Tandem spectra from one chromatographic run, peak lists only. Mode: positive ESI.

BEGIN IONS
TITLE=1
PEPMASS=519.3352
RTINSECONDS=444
147.1020 5
516.3144 6
516.8236 7
517.3354 50
519.3323 100
END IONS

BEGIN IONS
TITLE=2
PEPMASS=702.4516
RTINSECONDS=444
133.0856 10
186.1229 4
700.4355 4
702.4459 100
END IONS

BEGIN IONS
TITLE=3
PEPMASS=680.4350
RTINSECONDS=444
133.0868 4
677.9225 4
680.4329 100
END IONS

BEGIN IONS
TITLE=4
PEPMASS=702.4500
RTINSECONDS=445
173.1512 5
193.1260 3
699.4290 4
700.7703 6
702.4467 100
END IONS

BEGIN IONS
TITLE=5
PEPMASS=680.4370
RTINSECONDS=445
193.1305 3
359.2112 6
678.4330 3
680.4332 100
END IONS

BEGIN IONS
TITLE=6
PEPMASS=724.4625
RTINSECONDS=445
133.0893 6
693.4311 6
721.4575 5
724.4604 100
END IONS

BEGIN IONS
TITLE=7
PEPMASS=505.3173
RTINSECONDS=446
133.0889 5
144.0770 4
333.1862 3
377.2106 6
502.3081 5
502.8087 3
503.3105 5
503.3549 7
505.3186 100
END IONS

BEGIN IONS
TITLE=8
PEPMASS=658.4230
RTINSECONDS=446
177.1133 5
191.1275 5
655.9117 4
658.4195 100
END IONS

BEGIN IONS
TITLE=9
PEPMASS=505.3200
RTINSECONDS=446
105.0344 3
133.0859 6
144.0772 4
173.1529 4
199.0996 3
238.1219 4
333.1882 5
502.3064 7
502.8088 6
503.3069 5
503.3557 5
505.3168 100
END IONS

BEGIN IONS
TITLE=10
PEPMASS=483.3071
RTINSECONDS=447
133.0865 6
289.1639 7
417.2165 3
419.2286 5
480.2916 4
480.8108 6
481.2502 4
483.3044 100
END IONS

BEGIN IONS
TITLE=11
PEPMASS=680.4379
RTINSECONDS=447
115.1124 4
133.0845 3
680.4340 100
END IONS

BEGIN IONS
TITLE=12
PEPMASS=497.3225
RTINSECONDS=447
171.1373 5
184.0740 7
289.1531 6
494.3050 5
494.8098 8
497.3217 100
END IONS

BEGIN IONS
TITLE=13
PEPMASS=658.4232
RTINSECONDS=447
131.0742 2
133.0866 4
177.1152 5
655.4221 2
656.7468 3
658.4203 100
END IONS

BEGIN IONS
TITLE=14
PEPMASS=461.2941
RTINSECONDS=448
233.0700 4
333.1874 4
349.1628 4
352.3191 8
353.3237 13
354.3272 4
389.1892 4
419.2261 4
458.7845 6
459.2818 8
461.2906 100
END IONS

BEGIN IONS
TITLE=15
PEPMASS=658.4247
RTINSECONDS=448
177.1075 6
237.1597 3
658.4177 100
END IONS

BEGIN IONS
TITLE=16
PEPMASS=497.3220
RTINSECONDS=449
171.1391 7
184.0697 7
461.7889 9
494.3093 5
495.2981 5
497.3187 100
END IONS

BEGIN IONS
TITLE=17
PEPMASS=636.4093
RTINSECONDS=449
133.0881 5
193.1315 4
636.4058 100
END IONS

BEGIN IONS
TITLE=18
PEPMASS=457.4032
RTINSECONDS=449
133.0872 4
277.0881 4
289.1637 4
308.2959 5
333.1887 5
352.3209 100
353.3248 33
389.1767 5
457.3969 4
END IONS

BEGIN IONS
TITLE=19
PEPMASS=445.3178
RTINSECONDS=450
326.3084 2
340.3208 28
341.3231 7
445.3138 100
END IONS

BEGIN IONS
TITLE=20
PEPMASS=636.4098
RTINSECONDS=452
133.0888 4
633.3967 3
634.4016 3
636.4051 100
END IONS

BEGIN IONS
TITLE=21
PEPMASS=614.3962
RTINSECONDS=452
117.0908 3
133.0834 2
171.1165 2
177.1128 3
611.3793 3
612.7163 4
614.3920 100
END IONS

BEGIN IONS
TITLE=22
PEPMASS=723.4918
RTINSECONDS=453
721.4366 1
723.4861 100
END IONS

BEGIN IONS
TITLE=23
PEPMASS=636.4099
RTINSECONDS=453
173.1574 3
177.1094 3
193.1265 3
227.1986 4
373.2205 3
633.3914 4
633.8937 5
634.3847 3
636.4059 100
END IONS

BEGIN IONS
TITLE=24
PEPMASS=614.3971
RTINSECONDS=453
186.1264 4
611.3832 3
611.8876 3
612.3654 3
612.7155 5
614.3927 100
END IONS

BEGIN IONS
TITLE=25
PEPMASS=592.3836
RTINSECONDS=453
589.3594 5
589.8716 6
592.3774 100
END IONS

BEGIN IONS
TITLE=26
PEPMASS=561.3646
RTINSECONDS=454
133.0891 5
361.1857 4
373.2135 4
561.3609 100
END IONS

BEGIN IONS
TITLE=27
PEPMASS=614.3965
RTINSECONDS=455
133.0863 3
177.1120 4
191.1267 2
611.3906 4
612.7231 2
614.3923 100
END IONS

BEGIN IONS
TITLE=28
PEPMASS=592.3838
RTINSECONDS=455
133.0865 3
177.1108 4
186.1190 4
227.2037 3
589.3639 4
590.3438 3
592.3807 100
END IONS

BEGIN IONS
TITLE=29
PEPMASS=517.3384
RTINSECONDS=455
515.3107 5
517.3343 100
END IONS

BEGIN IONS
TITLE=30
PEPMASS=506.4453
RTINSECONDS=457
176.1263 7
177.1251 7
190.1468 5
294.3086 5
312.3253 6
354.3341 9
355.3395 16
400.3792 100
401.3800 21
402.3897 9
503.3528 11
504.3575 7
506.4402 60
END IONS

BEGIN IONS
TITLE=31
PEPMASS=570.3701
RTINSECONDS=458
133.0862 3
225.1848 4
567.3534 3
567.4575 3
567.8577 3
568.3392 5
568.4686 10
568.6763 3
570.3662 100
END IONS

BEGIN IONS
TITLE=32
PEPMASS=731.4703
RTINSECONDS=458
133.0836 5
177.1125 6
399.1858 4
729.4176 4
731.4656 100
END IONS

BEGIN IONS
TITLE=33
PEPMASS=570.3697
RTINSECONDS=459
213.1803 3
225.1848 3
568.3544 6
568.4662 23
568.6852 5
568.8512 5
570.3662 100
END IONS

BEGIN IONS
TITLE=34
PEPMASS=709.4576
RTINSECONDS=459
115.1085 3
147.0975 2
437.1914 3
581.3396 3
706.4576 3
706.5375 3
707.4546 16
709.4525 100
END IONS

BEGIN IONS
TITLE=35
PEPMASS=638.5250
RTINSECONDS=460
312.3250 23
313.3228 9
356.3514 27
357.3629 6
400.3751 19
401.3824 7
443.2219 6
532.4490 12
576.4838 7
620.5092 13
635.4344 31
636.4149 46
636.9062 28
638.5200 100
END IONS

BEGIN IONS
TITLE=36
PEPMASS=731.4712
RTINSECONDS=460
177.1128 5
437.1745 7
649.4406 6
731.4647 100
END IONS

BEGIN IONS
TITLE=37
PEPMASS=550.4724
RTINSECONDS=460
132.0991 3
177.1105 2
220.1526 2
294.3151 2
312.3265 24
313.3297 7
355.3415 4
356.3517 29
357.3548 7
400.3787 30
401.3815 7
444.4059 22
445.4075 7
446.4126 3
488.4333 8
489.4346 4
532.4590 5
533.4631 2
547.3818 43
548.3770 33
548.8566 28
550.4681 100
END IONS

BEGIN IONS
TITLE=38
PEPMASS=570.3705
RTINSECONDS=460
193.1319 3
309.2856 6
550.4573 3
567.8605 4
568.3546 8
568.4634 27
568.6960 5
568.8616 6
570.3680 100
END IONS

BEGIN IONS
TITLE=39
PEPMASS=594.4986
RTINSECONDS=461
268.3005 3
312.3257 26
313.3329 10
356.3540 32
357.3534 10
400.3787 11
401.3852 4
444.4046 7
488.4307 14
489.4362 4
532.4604 12
533.4638 5
534.4674 4
576.4832 7
577.4844 3
591.4119 14
591.9626 3
592.3818 78
592.8796 50
594.4952 100
END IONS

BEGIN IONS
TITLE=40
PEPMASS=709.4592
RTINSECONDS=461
115.1168 4
191.1282 5
443.1996 5
455.2019 4
706.4501 4
706.9370 5
707.4545 25
709.4526 100
END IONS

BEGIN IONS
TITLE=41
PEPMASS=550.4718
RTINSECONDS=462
132.1011 3
208.1342 3
296.3252 4
312.3269 52
313.3294 10
354.3395 3
355.3378 9
356.3535 48
357.3570 9
358.3661 4
400.3802 11
401.3792 8
444.4067 8
445.4048 4
488.4348 12
489.4338 4
532.4578 13
533.4609 4
547.3855 25
548.3578 75
548.8550 50
550.4687 100
END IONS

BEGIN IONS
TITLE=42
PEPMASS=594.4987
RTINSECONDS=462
146.1174 4
312.3283 18
356.3546 27
357.3593 9
400.3802 9
444.4053 39
445.4089 16
532.4595 6
576.4798 5
577.4783 4
591.4102 26
592.3835 82
592.6915 5
592.8834 50
594.4933 100
END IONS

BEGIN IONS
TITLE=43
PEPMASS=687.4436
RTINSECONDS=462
193.1267 4
684.5582 3
685.3834 3
687.4413 100
END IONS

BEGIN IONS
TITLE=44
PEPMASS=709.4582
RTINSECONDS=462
186.1221 4
706.4879 4
706.5423 5
707.4550 28
709.4551 100
END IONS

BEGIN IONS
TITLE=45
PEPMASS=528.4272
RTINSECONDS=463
354.3408 3
419.1765 4
484.3965 3
490.3074 3
526.3427 41
526.8419 41
528.4248 100
END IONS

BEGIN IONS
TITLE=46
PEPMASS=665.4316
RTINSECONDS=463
133.0860 4
173.1544 4
177.1107 7
193.1391 4
662.4431 6
662.5065 4
663.4312 52
665.4276 100
END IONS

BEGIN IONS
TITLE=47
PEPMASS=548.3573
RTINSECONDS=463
132.1017 12
173.1510 3
205.1468 3
312.3260 24
313.3312 6
354.3368 35
355.3407 14
356.3490 18
357.3577 4
400.3784 9
444.4078 5
488.4323 5
532.4488 5
545.3425 4
545.8495 5
546.3421 12
546.4786 3
546.8430 4
548.3566 100
END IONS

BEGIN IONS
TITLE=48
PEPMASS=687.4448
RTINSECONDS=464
133.0885 3
161.1172 2
200.1368 2
215.1407 2
217.1776 3
687.4407 100
END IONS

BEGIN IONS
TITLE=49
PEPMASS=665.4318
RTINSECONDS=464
177.1115 3
191.1282 2
193.1324 3
277.2142 3
662.4431 4
663.4294 43
665.4283 100
END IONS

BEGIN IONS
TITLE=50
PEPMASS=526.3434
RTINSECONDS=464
354.3338 11
401.2579 4
419.1754 4
443.3263 3
481.2082 6
482.2145 4
487.2307 4
523.3318 10
523.8295 4
524.3241 11
524.4413 5
524.8263 4
526.3417 100
END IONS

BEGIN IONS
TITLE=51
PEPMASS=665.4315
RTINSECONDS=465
133.0865 3
147.0997 2
173.1558 3
177.1119 5
193.1295 2
277.2144 2
662.4445 3
662.9233 2
663.4302 49
665.4272 100
END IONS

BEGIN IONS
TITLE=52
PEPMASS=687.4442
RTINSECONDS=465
133.0862 3
684.4370 2
684.9256 3
685.4496 4
687.4399 100
END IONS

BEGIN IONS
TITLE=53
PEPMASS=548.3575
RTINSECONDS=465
133.0848 6
171.1189 5
312.3270 5
354.3373 21
355.3390 9
356.3454 7
400.3774 6
412.3771 5
545.8508 5
546.3363 5
546.4854 7
548.3546 100
END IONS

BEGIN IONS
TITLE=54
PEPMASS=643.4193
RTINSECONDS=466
115.1147 3
133.0835 8
186.1259 3
193.1308 3
227.2012 5
607.3671 3
640.4003 4
640.9023 3
641.3618 4
641.4104 5
643.4146 100
END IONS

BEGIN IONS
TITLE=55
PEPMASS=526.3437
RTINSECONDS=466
157.1319 6
184.0796 4
193.1280 4
227.1981 4
233.0722 6
354.3393 11
445.2787 7
523.3181 7
523.8449 4
524.3257 8
524.4333 5
524.8304 5
526.3401 100
END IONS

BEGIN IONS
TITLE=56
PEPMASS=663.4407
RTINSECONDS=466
133.0884 12
177.1149 22
200.1398 17
227.1990 21
277.2135 12
341.2296 15
660.5066 18
661.4503 100
END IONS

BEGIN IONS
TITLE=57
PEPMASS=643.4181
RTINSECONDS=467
171.1167 2
177.1069 3
227.1999 8
371.1638 3
373.2189 2
403.2225 2
607.3702 2
640.3974 4
643.4139 100
END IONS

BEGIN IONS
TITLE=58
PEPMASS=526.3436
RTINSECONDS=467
157.1328 6
171.1165 7
189.0423 7
227.1982 11
233.0706 7
251.0841 5
331.2165 9
354.3389 15
357.2346 7
375.2472 7
401.2580 11
445.2852 19
446.2807 10
523.3220 8
523.3629 6
523.8270 5
526.3383 100
END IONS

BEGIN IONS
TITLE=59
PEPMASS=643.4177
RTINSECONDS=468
171.1174 2
173.1491 3
177.1165 2
191.1237 2
193.1288 6
227.2021 4
607.3638 3
640.4032 2
643.4135 100
END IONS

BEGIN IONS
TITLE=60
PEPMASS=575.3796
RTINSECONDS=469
133.0849 2
227.2009 12
354.3336 3
375.1969 2
426.3946 6
470.4244 4
541.3199 2
572.4524 3
573.3954 13
573.6879 5
575.3765 100
END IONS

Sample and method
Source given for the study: Homo sapiens
Mass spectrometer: maXis
Material: child mattress dust
Health: no asthma
Dataset: Mattress Dust
